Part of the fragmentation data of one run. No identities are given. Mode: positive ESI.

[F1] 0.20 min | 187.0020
{"mz": [136.9313, 138.9833, 168.9922, 168.9572, 122.9451, 106.9566, 84.9581, 140.9529, 58.9609, 168.8824, 124.9673, 90.9018, 186.9985, 126.9859],
 "rel": [100, 49, 40, 34, 29, 29, 28, 26, 22, 20, 18, 18, 16, 13]}

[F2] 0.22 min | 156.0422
{"mz": [96.9952, 119.9496, 120.9523, 82.9871, 138.9642, 120.9369, 88.9522, 78.9818, 83.0229, 64.9262, 112.0537, 134.9445, 119.9828],
 "rel": [100, 94, 59, 57, 49, 42, 42, 33, 20, 20, 20, 17, 9]}

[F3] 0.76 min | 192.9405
{"mz": [84.9603, 149.0129, 172.9352, 192.9386, 88.0451, 142.9453, 112.9702, 160.9803, 156.9792, 156.9530, 100.9321, 174.9658, 56.9660, 148.0496],
 "rel": [100, 15, 14, 13, 12, 12, 10, 10, 8, 7, 6, 6, 6, 5]}

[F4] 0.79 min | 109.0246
{"mz": [109.0255, 79.0114, 80.9917, 76.9985, 99.9579, 100.9447, 107.0064, 78.9977, 77.0303],
 "rel": [100, 38, 25, 17, 13, 8, 7, 5, 1]}

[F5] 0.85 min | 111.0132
{"mz": [75.0022, 93.0122, 93.0011, 60.9857, 78.9829, 74.9298, 62.9879, 63.0034, 84.9565, 60.9506, 90.9962, 82.9607, 68.9734, 92.9479],
 "rel": [100, 70, 47, 29, 19, 17, 11, 9, 9, 6, 6, 5, 3, 2]}

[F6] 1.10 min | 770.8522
{"mz": [226.9523, 430.9149, 362.9273, 90.9764, 158.9650, 294.9392, 498.8993, 431.9196, 702.8663, 159.9678, 567.8989, 703.8528, 634.8760, 748.8568],
 "rel": [100, 39, 35, 22, 17, 10, 9, 4, 3, 3, 3, 2, 2, 2]}

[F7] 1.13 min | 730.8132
{"mz": [458.8642, 322.8888, 390.8783, 569.4019, 502.2453, 226.9505, 559.7283, 434.7873, 526.8539, 593.7280, 700.7155, 712.7516, 502.7823, 186.9075],
 "rel": [100, 80, 58, 28, 27, 22, 22, 21, 17, 16, 15, 15, 13, 12]}

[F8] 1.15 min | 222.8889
{"mz": [222.8891, 164.9298, 96.9207],
 "rel": [100, 50, 11]}

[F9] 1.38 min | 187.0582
{"mz": [187.0554, 92.8207],
 "rel": [100, 12]}

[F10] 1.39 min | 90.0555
{"mz": [90.0495],
 "rel": [100]}

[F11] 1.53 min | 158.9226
{"mz": [158.9235, 61.0399, 140.9616, 116.0439, 120.9560],
 "rel": [100, 36, 10, 7, 4]}

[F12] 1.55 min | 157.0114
{"mz": [92.9007, 58.0648, 120.9141, 138.9670, 111.0506, 82.9452, 120.9498, 98.9208, 92.9546],
 "rel": [100, 41, 39, 21, 20, 18, 12, 5, 3]}

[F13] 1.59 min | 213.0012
{"mz": [109.0758, 96.9220, 174.8803, 170.1044, 84.9625, 108.0401, 71.0598, 109.1145],
 "rel": [100, 58, 35, 29, 21, 20, 16, 4]}

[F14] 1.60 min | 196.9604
{"mz": [80.9484, 98.9848, 196.9613, 178.9135],
 "rel": [100, 82, 54, 8]}

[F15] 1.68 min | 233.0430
{"mz": [110.9729, 72.0446, 178.9705],
 "rel": [100, 77, 32]}

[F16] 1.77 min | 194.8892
{"mz": [194.8922, 149.0133, 176.1583, 98.9809, 159.9631],
 "rel": [100, 12, 10, 5, 3]}

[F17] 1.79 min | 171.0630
{"mz": [152.9788, 138.9608, 84.0816, 122.9666, 58.9601, 171.0626, 121.0008, 153.0376, 139.0075],
 "rel": [100, 70, 20, 18, 17, 15, 10, 4, 2]}

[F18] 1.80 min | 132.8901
{"mz": [132.8885, 101.0081, 90.0543, 84.9601, 68.9810, 115.0491, 101.9401, 68.9980],
 "rel": [100, 56, 37, 24, 19, 17, 11, 4]}

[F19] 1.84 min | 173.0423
{"mz": [173.0425, 154.9408, 136.9282, 83.0243, 154.9672, 145.0044, 128.9830, 140.9545, 158.9593, 154.9870, 145.0290],
 "rel": [100, 18, 6, 4, 3, 3, 3, 2, 1, 1, 1]}

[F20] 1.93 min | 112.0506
{"mz": [112.0509, 95.0076, 68.9801, 93.9969, 103.0015, 55.0149, 69.0143],
 "rel": [100, 19, 16, 9, 6, 3, 1]}

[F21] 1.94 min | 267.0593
{"mz": [267.0579, 104.9926, 112.0525, 248.9459, 134.9983, 173.0083, 112.0747, 122.0705],
 "rel": [100, 82, 50, 22, 22, 12, 6, 4]}

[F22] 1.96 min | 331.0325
{"mz": [241.0011, 168.9798, 142.9474, 128.9845, 150.9845, 292.9000, 164.9286, 100.9905, 294.9993, 215.0158, 272.9109, 240.8601, 195.0077, 201.0116],
 "rel": [100, 33, 16, 15, 12, 9, 8, 8, 7, 7, 6, 6, 5, 5]}

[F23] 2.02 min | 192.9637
{"mz": [80.9472, 135.0022, 142.9922, 100.9919, 84.9606, 128.9860, 101.9688, 85.0291, 102.9955, 174.9646, 99.0016, 115.0041, 111.9641, 89.0169],
 "rel": [100, 94, 67, 23, 21, 21, 20, 12, 10, 9, 8, 7, 5, 4]}

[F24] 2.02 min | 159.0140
{"mz": [113.0088, 98.9844, 68.9806, 68.9690, 81.0166, 136.9304, 69.0195, 80.9471, 94.9972, 128.9811, 156.0056, 82.9727],
 "rel": [100, 36, 32, 29, 20, 19, 19, 14, 6, 5, 5, 4]}

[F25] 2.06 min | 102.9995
{"mz": [84.9601, 103.0002, 58.9083],
 "rel": [100, 41, 2]}

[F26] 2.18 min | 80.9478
{"mz": [80.9479, 62.9627, 62.9822],
 "rel": [100, 1, 1]}

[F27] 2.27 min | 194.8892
{"mz": [194.8889, 177.0256, 160.8876, 80.9470, 130.9634, 82.9450, 174.9758, 176.8666, 130.9855, 156.9703, 89.0162],
 "rel": [100, 12, 10, 8, 7, 6, 6, 5, 1, 1, 1]}

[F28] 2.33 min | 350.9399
{"mz": [158.9132, 246.9297, 218.9311, 226.9420, 244.9435, 314.9283, 252.9318, 137.0439, 234.9545, 288.9411, 252.9681, 228.9195, 148.9518, 236.9987],
 "rel": [100, 91, 28, 24, 17, 16, 15, 15, 13, 11, 11, 11, 11, 11]}

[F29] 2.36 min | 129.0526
{"mz": [68.9970, 85.0117, 84.9563, 97.0051, 56.9417],
 "rel": [100, 21, 20, 12, 7]}

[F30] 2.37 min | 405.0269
{"mz": [236.9979, 132.9876, 147.0031, 103.0125, 368.9444, 176.9774, 218.9890, 301.0029, 299.0249, 272.0490, 372.9157, 131.0095, 190.9902, 271.0422],
 "rel": [100, 41, 20, 7, 6, 6, 4, 4, 4, 3, 3, 3, 3, 3]}

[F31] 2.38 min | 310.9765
{"mz": [142.9483, 124.9361, 206.9100, 274.8719, 206.9828, 293.1485, 189.9766, 276.0892, 80.9454, 170.9424, 186.0950, 260.9993, 216.8689],
 "rel": [100, 17, 14, 10, 9, 8, 8, 7, 6, 5, 4, 3, 2]}

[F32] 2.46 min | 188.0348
{"mz": [188.0344, 84.0116, 169.9888, 169.9573, 170.1155, 87.0424, 105.0939, 170.1632],
 "rel": [100, 17, 10, 7, 5, 3, 2, 1]}

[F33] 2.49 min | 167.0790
{"mz": [120.9544, 148.9579, 102.9419, 64.9689, 68.9815, 119.0049, 100.9893, 86.9934, 69.0095, 104.9655, 126.0300, 136.9831, 102.0524, 130.9483],
 "rel": [100, 36, 19, 17, 16, 13, 11, 11, 10, 10, 10, 9, 8, 6]}

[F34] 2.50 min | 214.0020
{"mz": [214.0027, 167.9972, 204.9462, 98.9178, 182.9375, 181.9506, 186.0011, 168.1253, 187.0118, 183.0223],
 "rel": [100, 21, 11, 10, 10, 9, 5, 1, 1, 1]}

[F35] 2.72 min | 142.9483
{"mz": [142.9484, 82.9444, 62.9566, 84.9607, 124.9360, 107.0299],
 "rel": [100, 8, 4, 3, 2, 1]}

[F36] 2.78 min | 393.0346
{"mz": [156.9817, 275.0077, 256.9943, 138.9717, 216.9514, 277.9334, 360.8744, 310.0806, 283.9036, 188.9385, 302.8162, 256.9361, 288.9660, 328.9022],
 "rel": [100, 37, 11, 8, 6, 6, 4, 4, 4, 4, 3, 2, 2, 2]}

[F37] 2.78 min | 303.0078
{"mz": [184.9800, 230.9059, 202.9930, 139.9807, 252.9139, 162.9972, 102.9712, 242.9606, 193.1599, 193.9101, 286.9991, 156.9842, 284.9283, 270.9197],
 "rel": [100, 13, 10, 10, 9, 9, 7, 7, 6, 6, 6, 5, 3, 2]}

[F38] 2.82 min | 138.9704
{"mz": [138.9670, 110.9751, 80.9479, 102.9684, 101.0057, 74.9302, 121.0059, 88.9510, 103.0077, 106.9562, 120.9524, 134.9405],
 "rel": [100, 75, 18, 17, 15, 11, 9, 8, 7, 7, 6, 4]}

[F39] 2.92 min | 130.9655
{"mz": [84.9597, 130.9653, 86.0967, 102.9439],
 "rel": [100, 33, 18, 2]}

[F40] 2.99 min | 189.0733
{"mz": [56.9644, 171.0631, 84.9596, 100.9919, 189.0731, 143.0034, 180.9074, 152.9032, 140.8944, 138.9273, 120.9521, 140.9370, 170.8731, 98.9739],
 "rel": [100, 97, 86, 51, 25, 22, 22, 20, 19, 18, 17, 13, 12, 12]}

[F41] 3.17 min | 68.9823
{"mz": [68.9944, 69.0334],
 "rel": [100, 45]}

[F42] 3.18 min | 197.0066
{"mz": [146.9179, 164.9335, 116.9961, 98.9822, 136.9996, 178.9888, 161.0154, 114.9540, 148.9640, 124.9904, 136.9325, 62.9823, 81.0360, 117.0286],
 "rel": [100, 90, 82, 79, 54, 46, 32, 27, 20, 19, 9, 4, 4, 3]}

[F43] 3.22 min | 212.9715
{"mz": [84.9587, 122.9750, 150.9687, 124.9514, 174.8779, 56.9638, 168.9628, 180.9130, 101.0064, 68.9813, 134.9406, 182.9369, 124.9876, 108.9608],
 "rel": [100, 85, 83, 59, 47, 35, 33, 32, 29, 28, 26, 25, 24, 21]}

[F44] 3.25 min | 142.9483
{"mz": [82.9443, 142.9448, 84.9596, 75.0016, 78.9236, 122.9398, 126.0568, 110.9788, 83.0201, 98.9736, 104.0528, 74.9282, 98.9209, 78.9774],
 "rel": [100, 98, 92, 75, 55, 47, 46, 44, 36, 24, 18, 17, 15, 8]}

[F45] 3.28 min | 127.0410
{"mz": [109.0236, 92.9933, 79.0133, 76.9973, 64.9979, 110.0219, 76.9276, 75.0032, 64.9709, 95.0086, 53.0357, 84.9602, 118.9197, 81.0338],
 "rel": [100, 91, 72, 71, 69, 57, 48, 40, 23, 22, 15, 15, 10, 9]}

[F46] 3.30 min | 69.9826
{"mz": [50.4067],
 "rel": [100]}

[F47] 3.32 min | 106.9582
{"mz": [74.9314, 59.0070, 75.0023, 88.9527, 89.0181, 77.0153, 60.9865, 75.0242, 88.9816, 89.0381, 78.9955, 59.0341, 75.9392, 75.0989],
 "rel": [100, 81, 76, 51, 38, 14, 13, 10, 7, 7, 6, 5, 2, 2]}

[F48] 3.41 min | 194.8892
{"mz": [194.8919, 176.9705, 80.9456, 178.8344, 176.9450, 170.9178, 166.9219, 82.9438, 185.8850, 156.9365, 121.0598, 160.9578, 176.9200, 98.9833],
 "rel": [100, 35, 26, 22, 18, 11, 11, 9, 8, 8, 7, 7, 6, 5]}

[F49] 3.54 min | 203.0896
{"mz": [171.0631, 122.9708, 152.9799, 118.9220, 203.0908, 170.9674, 166.9933, 84.9623, 166.9565, 120.9532, 104.9618, 138.9254, 98.9728, 154.9472],
 "rel": [100, 78, 75, 29, 28, 22, 18, 18, 15, 13, 13, 12, 8, 6]}

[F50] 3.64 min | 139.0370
{"mz": [74.9317, 80.9480, 84.9612, 120.9542, 88.9550, 118.9194, 91.0355, 92.9501, 87.9419, 75.8908, 108.9730, 67.0178, 108.9875],
 "rel": [100, 57, 27, 23, 20, 20, 18, 13, 13, 8, 6, 5, 3]}

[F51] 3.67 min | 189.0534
{"mz": [189.0525, 170.9924, 128.9592, 130.0831, 138.9275, 145.0177, 142.9980, 102.9665, 171.9226, 170.9217, 152.9430, 89.9472, 167.1756, 143.8926],
 "rel": [100, 11, 10, 7, 6, 5, 3, 3, 2, 1, 1, 1, 1, 1]}

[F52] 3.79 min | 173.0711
{"mz": [98.9923, 136.9308, 68.9820, 154.9733, 118.9202, 124.9670, 140.9560, 108.9753, 99.0378, 122.9450, 173.0748, 155.0556, 78.9647, 69.0706],
 "rel": [100, 47, 28, 26, 15, 13, 11, 8, 8, 7, 7, 6, 6, 6]}

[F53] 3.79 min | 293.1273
{"mz": [189.0434, 220.8827, 171.0323, 114.9697, 182.9975, 196.8525, 246.8876, 86.9731, 84.9579, 164.9460, 242.8699, 183.0366, 206.9543, 161.0337],
 "rel": [100, 24, 20, 14, 11, 10, 10, 8, 8, 7, 7, 6, 5, 5]}

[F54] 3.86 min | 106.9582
{"mz": [75.0018, 74.9308, 59.0072, 89.0180, 97.9577, 77.0184, 79.0539, 76.9268, 88.9786, 56.9630, 88.9520, 68.9806],
 "rel": [100, 65, 51, 16, 8, 8, 6, 6, 5, 4, 3, 3]}

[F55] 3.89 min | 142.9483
{"mz": [142.9484, 125.0014, 106.9554, 113.9707, 124.9368, 83.0205, 114.9852, 110.9232, 124.9648, 88.9907, 105.0028, 106.9961, 110.9495, 110.9764],
 "rel": [100, 13, 13, 10, 7, 7, 6, 6, 6, 5, 3, 3, 3, 2]}

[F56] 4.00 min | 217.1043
{"mz": [217.1045, 84.9609, 156.9529, 199.0568, 198.9763, 182.9387, 168.9655, 198.9271, 97.0501, 139.0827, 200.1483, 162.8938, 152.9826, 120.9722],
 "rel": [100, 34, 26, 22, 20, 16, 16, 16, 16, 14, 14, 13, 11, 10]}

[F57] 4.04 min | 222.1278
{"mz": [222.1266, 188.8397, 176.9909, 177.0022, 212.8874, 205.9052, 189.9509, 203.8557, 190.9465, 186.0628, 177.0311, 188.8938, 60.0700],
 "rel": [100, 11, 11, 8, 5, 5, 3, 2, 1, 1, 1, 1, 1]}

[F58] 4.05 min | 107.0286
{"mz": [107.0287, 77.0160, 74.9308, 88.9540, 75.0020, 88.9906, 78.9514, 89.0145, 97.9563, 77.0638],
 "rel": [100, 28, 21, 17, 7, 5, 3, 2, 2, 1]}

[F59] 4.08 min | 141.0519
{"mz": [76.9651, 141.0517, 123.0032, 76.9975, 122.9433, 79.0124, 122.9126, 82.9464, 96.9949, 76.9295, 136.9258, 70.9790, 95.1316, 123.0252],
 "rel": [100, 92, 77, 70, 59, 59, 55, 54, 40, 37, 26, 23, 18, 9]}

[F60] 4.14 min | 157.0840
{"mz": [157.0845, 92.9032, 74.9303, 140.0726, 111.0439, 134.0566, 95.0044, 124.9268, 122.9516, 101.0070, 62.9541, 96.9227, 95.1071, 120.9520],
 "rel": [100, 36, 33, 25, 20, 18, 17, 16, 14, 14, 13, 10, 10, 9]}

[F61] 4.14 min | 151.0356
{"mz": [151.0354, 133.0293, 132.9599, 132.9027, 134.9505, 118.9854, 127.9495, 123.0095, 94.9353, 55.0158, 86.9579, 135.0010, 133.0818, 134.9849],
 "rel": [100, 30, 19, 17, 15, 11, 6, 6, 5, 3, 2, 1, 1, 1]}

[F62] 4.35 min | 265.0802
{"mz": [98.9750, 139.0454, 144.9838, 204.9150, 149.0362, 218.8949, 265.0778, 184.9272, 120.0803, 80.9463, 69.0324, 210.8573, 144.0475, 215.0767],
 "rel": [100, 76, 68, 65, 62, 46, 46, 45, 40, 39, 32, 31, 28, 26]}

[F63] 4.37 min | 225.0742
{"mz": [192.9404, 120.9068, 164.8989, 156.9582, 188.9089, 160.9351, 148.9563, 113.0599, 146.8975, 89.0602, 207.1205, 193.0142, 188.9285, 80.9452],
 "rel": [100, 53, 53, 43, 40, 40, 40, 35, 34, 28, 26, 25, 24, 23]}

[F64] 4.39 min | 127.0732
{"mz": [127.0728, 109.0251, 95.0083, 76.9293, 67.0478, 79.0115, 108.9581, 110.9487, 99.9650, 117.9712, 69.9839, 88.9897, 74.9980, 94.9723],
 "rel": [100, 33, 22, 9, 8, 6, 6, 4, 4, 3, 3, 3, 3, 3]}

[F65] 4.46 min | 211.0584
{"mz": [190.9414, 178.8835, 84.9563, 164.9669, 174.8783, 156.8876],
 "rel": [100, 66, 64, 47, 19, 5]}

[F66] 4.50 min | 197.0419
{"mz": [197.0418, 87.0469, 164.9165, 136.9315, 98.9871, 171.9454, 178.9144, 164.9711, 163.0979, 165.0060, 150.9430, 132.8984, 178.9536, 149.0117],
 "rel": [100, 11, 10, 9, 9, 5, 4, 4, 4, 4, 3, 3, 2, 1]}

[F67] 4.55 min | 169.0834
{"mz": [136.9319, 118.9212, 119.0089, 56.9658, 133.0252, 76.9278, 140.9529, 151.0127, 110.0329, 90.9038, 122.9519, 126.9724, 90.9474, 169.0820],
 "rel": [100, 44, 14, 10, 9, 8, 8, 6, 4, 3, 3, 3, 3, 3]}

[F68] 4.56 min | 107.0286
{"mz": [107.0288, 74.9311, 77.0178, 88.9519, 67.9760, 75.0037, 102.9710, 93.0113, 78.9208, 89.0162, 88.9911, 89.0621, 56.9647, 97.9558],
 "rel": [100, 37, 18, 12, 10, 7, 6, 5, 5, 5, 4, 4, 4, 4]}

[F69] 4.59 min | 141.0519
{"mz": [79.0137, 76.9274, 122.9903, 112.9222, 74.9328, 96.0801, 82.9445, 123.0438, 134.9405, 116.9273, 134.8348, 129.0241, 77.0670, 78.9639],
 "rel": [100, 57, 39, 26, 24, 22, 17, 14, 13, 12, 10, 10, 7, 5]}

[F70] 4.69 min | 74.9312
{"mz": [74.9312, 65.9763, 65.9845],
 "rel": [100, 7, 6]}

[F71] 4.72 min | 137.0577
{"mz": [118.9210, 88.9991, 68.9835, 60.9872, 55.0551, 119.0083, 60.9373, 90.9462, 74.9270, 78.9954, 56.9627],
 "rel": [100, 17, 8, 8, 8, 7, 4, 4, 3, 3, 2]}

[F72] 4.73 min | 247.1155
{"mz": [215.0891, 247.1149, 173.0634, 187.0352, 84.9594, 136.9315, 182.8787, 228.9293, 140.9189, 159.0325, 215.0258, 164.9581],
 "rel": [100, 19, 10, 8, 6, 6, 5, 4, 3, 3, 2, 2]}

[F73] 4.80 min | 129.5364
{"mz": [84.9589, 100.9323, 103.9850, 97.0039, 112.9598, 110.9416, 62.9812, 74.9500, 60.0561, 109.0248, 85.0139, 111.0023, 104.0219, 68.9821],
 "rel": [100, 69, 56, 46, 42, 37, 30, 29, 26, 20, 18, 6, 5, 4]}

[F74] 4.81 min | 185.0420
{"mz": [136.9848, 122.9685, 74.9304, 152.9819, 120.9543, 157.8975, 156.8908, 157.9082, 104.9596, 166.9978, 84.0436, 121.0052, 81.0692, 116.9206],
 "rel": [100, 63, 36, 36, 32, 29, 23, 20, 20, 19, 15, 11, 9, 8]}

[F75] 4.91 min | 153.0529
{"mz": [88.9526, 105.0092, 120.9552, 104.9578, 122.9663, 121.0058, 88.9062, 134.9434, 124.9699, 135.0235, 98.9830, 80.0518, 120.9359, 56.9631],
 "rel": [100, 42, 33, 31, 29, 22, 18, 14, 13, 13, 12, 11, 10, 9]}

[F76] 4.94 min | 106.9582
{"mz": [74.9312, 106.9568, 77.0166, 97.9567, 88.9509, 75.0004, 89.0173, 93.0138, 88.9870],
 "rel": [100, 84, 61, 34, 31, 21, 17, 16, 7]}

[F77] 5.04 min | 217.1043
{"mz": [217.1050, 198.9721, 136.9272, 184.9192, 199.0216, 198.9300, 198.8509, 184.8746, 170.9994, 180.9689],
 "rel": [100, 8, 6, 4, 3, 2, 2, 2, 1, 1]}

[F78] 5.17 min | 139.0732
{"mz": [74.9317, 107.0280, 121.0038, 91.0225, 118.9168, 88.9504, 91.0319, 121.0158, 68.9832, 90.9923, 60.9487, 80.9467, 110.9786, 111.0428],
 "rel": [100, 16, 13, 10, 10, 8, 8, 7, 7, 6, 6, 6, 6, 4]}

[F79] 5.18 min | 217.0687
{"mz": [82.0036, 180.9828, 67.0153, 181.0848, 184.9044, 122.9660, 115.0923, 132.9821, 138.9066, 74.9297, 155.0347, 90.9784, 142.9207, 198.9733],
 "rel": [100, 48, 39, 33, 29, 28, 28, 24, 22, 21, 19, 19, 15, 15]}

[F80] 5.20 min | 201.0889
{"mz": [168.9576, 201.0894, 182.9370, 136.9317, 183.0995, 164.9286, 82.9415, 155.0718, 126.0335, 155.0186, 101.0584, 109.0634, 141.0845, 142.9986],
 "rel": [100, 73, 46, 42, 10, 6, 6, 5, 5, 5, 4, 3, 3, 3]}

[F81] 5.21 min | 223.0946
{"mz": [186.9359, 223.0944, 172.9321, 70.0646, 84.9565, 175.8973, 125.0205, 74.9290, 160.9799, 160.9017, 133.0168, 177.0376, 81.0017, 175.0217],
 "rel": [100, 96, 91, 72, 56, 55, 54, 54, 47, 35, 35, 32, 30, 30]}

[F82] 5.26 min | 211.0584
{"mz": [84.9599, 146.9601, 134.9379, 139.0011, 192.9336, 96.9918, 178.8810, 165.8964, 68.9811, 174.8784, 147.0108, 211.0579, 166.9391, 160.9765],
 "rel": [100, 30, 25, 22, 22, 20, 18, 16, 14, 13, 13, 12, 11, 11]}

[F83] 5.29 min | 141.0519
{"mz": [76.9285, 58.9539, 104.9388, 91.0349, 118.9273, 77.0177, 59.0059, 112.9890, 94.9602, 108.9371, 76.9571, 58.9840],
 "rel": [100, 42, 29, 21, 16, 11, 10, 9, 9, 6, 3, 2]}

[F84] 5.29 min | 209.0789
{"mz": [84.9598, 209.0758, 134.9384, 146.9573, 164.1099, 190.9694, 131.0061, 159.9545, 177.0135, 173.0492, 76.9355, 191.0451, 172.9570, 164.9410],
 "rel": [100, 84, 66, 59, 53, 50, 45, 44, 43, 39, 37, 36, 33, 28]}

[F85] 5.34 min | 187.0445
{"mz": [68.9821, 136.9311, 141.0425, 118.9216, 168.9921, 122.9529, 125.0432, 124.9638, 86.9927, 134.8931, 138.9790, 133.0230, 145.1333, 136.9713],
 "rel": [100, 54, 14, 11, 11, 10, 9, 7, 7, 7, 7, 5, 5, 5]}

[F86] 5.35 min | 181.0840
{"mz": [84.9605, 116.9749, 134.9415, 181.0855, 76.9275, 136.9137, 121.0061, 116.9323, 57.0179, 56.9652, 132.9537, 149.0700, 85.0009, 85.1099],
 "rel": [100, 23, 21, 19, 18, 9, 8, 7, 7, 6, 6, 4, 2, 2]}

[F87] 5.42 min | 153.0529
{"mz": [121.0031, 84.9597, 122.9670, 102.9445, 111.9380, 135.0183, 88.9520, 120.9540, 102.9943, 136.9277, 104.9596, 92.9883, 111.9570, 103.1189],
 "rel": [100, 88, 41, 40, 36, 27, 23, 19, 17, 17, 14, 14, 6, 5]}

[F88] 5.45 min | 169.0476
{"mz": [136.9319, 118.9214, 119.0114, 56.9617, 135.0025, 60.9873, 123.0080, 87.9352, 132.9866, 133.0220, 136.9082, 66.9836, 80.9926],
 "rel": [100, 79, 19, 13, 10, 9, 8, 8, 7, 7, 5, 5, 3]}

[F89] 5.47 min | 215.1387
{"mz": [136.9315, 84.9604, 83.0868, 140.9198, 133.0625, 145.0611, 86.9930, 182.9388, 182.9009, 126.9113, 196.9705, 62.0245, 197.0839, 118.9177],
 "rel": [100, 50, 29, 25, 23, 22, 11, 11, 10, 10, 9, 8, 7, 7]}

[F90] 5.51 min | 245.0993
{"mz": [245.0983, 198.9459, 217.8839, 58.0644, 194.8585, 187.9550, 167.0040, 84.9567, 200.8711, 167.9676, 176.9603, 182.9678, 212.0339, 164.9780],
 "rel": [100, 30, 27, 23, 21, 20, 16, 15, 12, 11, 10, 10, 8, 7]}

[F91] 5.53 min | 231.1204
{"mz": [231.1199, 84.9604, 116.9320, 167.0020, 182.9361, 198.9403, 155.0255, 96.9234, 145.0169, 210.8938, 150.9635, 153.9082, 154.9148, 194.8606],
 "rel": [100, 56, 33, 29, 26, 23, 21, 16, 15, 15, 15, 15, 13, 13]}

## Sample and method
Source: Mus musculus
Mass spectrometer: 6545 Q-TOF LC/MS
Run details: extract: chloroform-methanol-water (1:3:1); latitude and longitude as deposited: 40.00 N, 83.02 W; material: bronchoalveolar lavage fluid; treatment: LPS ARDS plus IL4 engineered EVs; health: ARDS model
Project: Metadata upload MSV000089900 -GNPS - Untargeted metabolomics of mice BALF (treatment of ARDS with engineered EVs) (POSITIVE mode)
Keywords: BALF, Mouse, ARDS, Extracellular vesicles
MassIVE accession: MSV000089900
